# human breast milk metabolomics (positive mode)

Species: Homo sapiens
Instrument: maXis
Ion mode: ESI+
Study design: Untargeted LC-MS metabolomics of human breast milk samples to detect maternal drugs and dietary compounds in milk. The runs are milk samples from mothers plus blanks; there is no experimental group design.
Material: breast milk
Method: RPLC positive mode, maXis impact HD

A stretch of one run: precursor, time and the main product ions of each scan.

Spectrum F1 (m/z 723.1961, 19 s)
|mz|abundance|
|---:|---:|
|381.080|999|
|382.082|153|
|383.079|107|

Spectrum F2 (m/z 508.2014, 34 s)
|mz|abundance|
|---:|---:|
|120.081|999|
|166.087|693|
|167.090|206|
|365.103|167|
|121.084|138|
|145.049|96|
|138.057|79|
|131.047|74|
|149.059|67|
|279.035|62|
|145.065|56|
|163.058|55|
|74.947|54|
|101.059|52|
|268.965|51|
|142.064|49|
|266.954|48|
|46.995|47|
|127.039|47|
|344.987|45|
|367.141|45|
|321.046|44|

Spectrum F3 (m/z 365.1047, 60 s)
|mz|abundance|
|---:|---:|
|365.106|999|
|347.088|174|
|305.085|169|
|203.057|150|
|236.935|101|
|163.037|99|
|261.040|99|
|336.839|99|
|291.047|98|
|165.007|95|
|338.790|95|
|245.039|93|
|169.025|86|
|184.071|85|
|191.032|81|
|98.973|72|
|114.957|72|
|211.089|72|
|362.865|72|
|164.066|67|
|229.074|67|
|171.000|65|

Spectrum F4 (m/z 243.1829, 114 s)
|mz|abundance|
|---:|---:|
|102.091|999|
|123.116|368|
|84.079|223|
|103.094|186|
|95.085|168|
|128.107|165|
|82.083|112|
|166.946|104|
|135.103|94|
|118.969|93|
|81.083|85|
|120.086|85|
|209.921|84|
|124.116|83|
|184.172|82|
|103.061|79|
|201.923|77|
|81.070|74|
|172.994|74|
|174.945|74|
|89.936|72|
|96.084|71|

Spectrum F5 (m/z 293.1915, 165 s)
|mz|abundance|
|---:|---:|
|102.091|999|
|145.050|831|
|202.108|793|
|123.116|360|
|84.080|154|
|99.044|140|
|101.023|114|
|146.052|104|
|103.096|99|
|81.070|92|
|124.118|90|
|284.187|85|
|203.116|74|
|93.069|74|
|95.085|73|
|128.108|63|
|229.125|57|
|228.124|53|
|94.070|49|
|204.121|46|
|130.999|45|
|193.139|44|

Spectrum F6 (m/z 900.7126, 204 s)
|mz|abundance|
|---:|---:|
|371.228|999|
|116.070|929|
|370.172|461|
|556.266|440|
|240.137|391|
|309.158|379|
|258.143|373|
|353.216|366|
|110.069|330|
|257.122|328|
|197.166|305|
|327.162|289|
|343.232|287|
|129.101|272|
|211.146|272|
|298.178|264|
|441.210|254|
|187.107|240|
|413.212|209|
|157.096|201|
|295.142|199|
|469.298|197|

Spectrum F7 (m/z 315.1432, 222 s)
|mz|abundance|
|---:|---:|
|133.065|999|
|105.069|290|
|134.063|218|
|103.056|150|
|138.140|94|
|79.053|87|
|154.997|80|
|218.206|79|
|135.073|76|
|256.194|76|
|102.092|73|
|258.119|73|
|105.028|69|
|152.077|69|
|178.938|69|
|150.988|68|
|87.043|63|
|224.974|63|
|212.081|62|
|151.078|60|
|121.105|58|
|159.041|58|

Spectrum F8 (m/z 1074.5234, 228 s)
|mz|abundance|
|---:|---:|
|286.175|999|
|211.145|282|
|187.083|206|
|183.148|158|
|204.085|139|
|367.141|139|
|865.443|133|
|287.180|131|
|287.140|119|
|610.355|119|
|219.006|117|
|603.245|117|
|379.156|112|
|444.696|112|
|607.711|110|
|140.069|109|
|571.238|109|
|795.883|109|
|188.232|107|
|515.324|107|
|933.283|104|
|956.490|104|

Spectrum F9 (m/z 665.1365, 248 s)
|mz|abundance|
|---:|---:|
|355.053|999|
|356.056|366|
|333.072|347|
|357.050|227|
|334.071|208|
|472.003|134|
|120.089|126|
|129.108|121|
|175.116|121|
|227.168|116|
|428.041|116|
|659.108|116|
|262.121|112|
|311.089|109|
|355.754|109|
|387.053|109|
|226.150|107|
|354.050|107|
|391.737|107|
|373.066|104|
|428.247|104|
|313.171|103|

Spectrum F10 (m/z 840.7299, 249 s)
|mz|abundance|
|---:|---:|
|205.121|999|
|280.170|881|
|183.151|872|
|159.115|756|
|729.411|736|
|199.184|721|
|169.136|611|
|227.178|601|
|615.375|601|
|110.073|566|
|448.236|553|
|197.132|541|
|298.176|527|
|119.083|513|
|86.098|506|
|334.189|502|
|211.146|462|
|694.382|437|
|456.286|419|
|449.236|409|
|136.078|395|
|413.741|395|

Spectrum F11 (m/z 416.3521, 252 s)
|mz|abundance|
|---:|---:|
|416.352|999|
|278.900|122|
|99.100|84|
|269.167|80|
|277.082|72|
|119.047|69|
|226.916|68|
|339.896|68|
|115.873|66|
|371.841|66|
|281.095|65|
|313.015|65|
|391.116|65|
|273.104|62|
|242.974|61|
|278.963|61|
|167.020|59|
|413.962|59|
|217.115|58|
|342.922|58|
|296.146|57|
|298.040|57|

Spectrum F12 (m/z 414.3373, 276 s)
|mz|abundance|
|---:|---:|
|414.335|999|
|157.087|114|
|128.067|103|
|253.155|97|
|158.080|96|
|323.222|85|
|359.918|85|
|222.939|84|
|379.946|84|
|243.920|82|
|202.109|81|
|84.083|80|
|224.965|80|
|253.079|80|
|306.153|78|
|279.917|77|
|323.669|77|
|391.038|77|
|121.101|75|
|277.293|75|
|217.083|74|
|232.966|74|

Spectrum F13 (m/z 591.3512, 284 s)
|mz|abundance|
|---:|---:|
|278.191|999|
|279.194|283|
|233.133|203|
|234.137|60|
|117.070|53|
|105.070|43|
|191.087|36|
|280.198|33|
|205.103|32|

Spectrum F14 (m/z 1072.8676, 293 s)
|mz|abundance|
|---:|---:|
|204.086|999|
|138.055|732|
|366.140|731|
|226.119|621|
|183.147|554|
|211.144|397|
|169.133|379|
|144.066|360|
|197.129|350|
|129.103|316|
|339.201|313|
|226.156|285|
|168.065|264|
|159.093|256|
|136.075|252|
|229.153|245|
|309.156|244|
|130.068|241|
|198.124|241|
|169.099|240|
|473.237|216|
|268.167|212|

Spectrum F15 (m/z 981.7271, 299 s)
|mz|abundance|
|---:|---:|
|211.144|999|
|226.120|930|
|138.053|914|
|624.375|601|
|183.150|593|
|198.122|553|
|217.141|494|
|115.086|486|
|204.085|483|
|507.233|457|
|110.072|419|
|197.132|419|
|155.118|417|
|340.197|401|
|354.173|398|
|323.171|377|
|341.238|374|
|201.125|369|
|227.126|369|
|136.076|363|
|261.126|355|
|84.045|347|

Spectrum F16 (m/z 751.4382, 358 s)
|mz|abundance|
|---:|---:|
|437.193|999|
|438.195|333|
|439.202|102|
|337.230|81|
|119.087|73|
|586.490|44|
|463.173|43|
|129.050|42|
|390.813|39|
|440.231|38|
|234.129|38|
|166.063|35|
|246.029|34|
|275.165|33|
|484.181|33|
|126.050|32|
|359.152|32|
|492.333|30|

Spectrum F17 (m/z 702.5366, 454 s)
|mz|abundance|
|---:|---:|
|184.075|999|
|133.087|678|
|89.061|282|
|134.098|244|
|702.538|239|
|504.307|237|
|177.113|171|
|503.308|155|
|511.825|137|
|309.180|128|
|365.097|128|
|85.111|126|
|460.274|124|
|155.038|120|
|648.919|120|
|124.998|119|
|271.039|117|
|459.278|115|
|278.940|111|
|176.112|110|
|306.084|110|
|403.223|110|

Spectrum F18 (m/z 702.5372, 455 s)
|mz|abundance|
|---:|---:|
|184.076|999|
|503.308|245|
|185.075|222|
|133.086|176|
|89.062|171|
|389.256|154|
|86.099|131|
|177.112|116|
|531.162|113|
|538.831|113|
|476.810|107|
|504.186|105|
|169.877|100|
|186.092|100|
|342.894|100|
|88.978|98|
|164.931|96|
|283.173|96|
|571.354|96|
|266.915|94|
|540.826|94|
|146.985|93|

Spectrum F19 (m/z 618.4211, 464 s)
|mz|abundance|
|---:|---:|
|540.004|999|
|89.060|573|
|477.979|531|
|177.109|437|
|184.890|402|
|193.123|377|
|291.233|363|
|247.204|339|
|331.954|325|
|393.975|325|
|338.198|276|
|351.965|269|
|618.419|269|
|90.063|265|
|320.238|259|
|455.991|259|
|99.060|255|
|558.021|251|
|445.280|241|
|158.966|238|
|207.100|234|
|133.089|227|

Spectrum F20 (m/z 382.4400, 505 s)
|mz|abundance|
|---:|---:|
|382.439|999|
|214.250|167|
|172.096|155|
|315.245|136|
|144.038|132|
|245.191|116|
|367.454|113|
|144.963|111|
|266.142|111|
|167.002|106|
|286.833|104|
|205.147|100|
|128.971|97|
|242.283|93|
|251.050|93|
|203.179|92|
|252.100|92|
|281.292|92|
|282.293|92|
|362.301|92|
|233.223|88|
|198.223|86|

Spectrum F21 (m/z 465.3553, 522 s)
|mz|abundance|
|---:|---:|
|465.353|999|
|107.967|121|
|342.184|102|
|135.096|97|
|158.078|90|
|260.931|90|
|107.083|89|
|165.058|89|
|179.140|89|
|208.134|89|
|118.977|86|
|121.101|86|
|407.204|82|
|203.111|81|
|233.081|81|
|402.716|79|
|423.334|79|
|424.206|78|
|305.281|76|
|156.942|75|
|351.270|75|
|87.062|74|

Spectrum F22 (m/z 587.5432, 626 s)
|mz|abundance|
|---:|---:|
|587.547|999|
|522.397|135|
|365.099|132|
|219.089|106|
|201.119|100|
|268.242|97|
|295.216|94|
|176.086|92|
|293.208|92|
|529.303|91|
|391.341|89|
|497.233|89|
|85.107|87|
|315.187|84|
|585.459|84|
|556.146|83|
|241.211|81|
|310.275|81|
|428.326|81|
|181.950|79|
|385.234|79|
|541.413|79|

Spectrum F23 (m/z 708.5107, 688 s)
|mz|abundance|
|---:|---:|
|551.329|999|
|495.266|950|
|607.391|930|
|663.454|541|
|608.391|534|
|552.333|501|
|664.457|346|
|496.272|303|
|665.459|221|
|439.207|201|
|497.275|153|
|609.401|134|
|291.229|119|
|383.142|70|
|106.045|62|
|706.482|60|
|610.401|59|
|306.933|55|
|469.687|54|
|46.973|53|
|498.279|53|
|440.209|52|

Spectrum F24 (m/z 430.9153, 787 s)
|mz|abundance|
|---:|---:|
|365.106|999|
|158.965|658|
|90.975|451|
|226.951|325|
|429.229|262|
|294.932|201|
|429.343|157|
|217.154|142|
|91.056|140|
|366.107|130|
|219.136|128|
|192.916|124|
|371.256|115|
|275.175|112|
|338.944|110|
|133.103|108|
|166.087|108|
|188.150|108|
|191.071|108|
|213.009|108|
|255.228|103|
|286.827|103|

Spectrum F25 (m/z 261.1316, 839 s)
|mz|abundance|
|---:|---:|
|261.129|999|
|111.084|169|
|95.085|151|
|189.090|149|
|164.109|142|
|79.053|132|
|185.047|129|
|133.107|127|
|134.098|125|
|138.093|123|
|180.075|123|
|110.100|120|
|147.043|118|
|183.100|116|
|173.057|114|
|259.168|112|
|122.096|110|
|119.084|109|
|121.064|109|
|130.079|105|
|161.096|105|
|206.114|103|
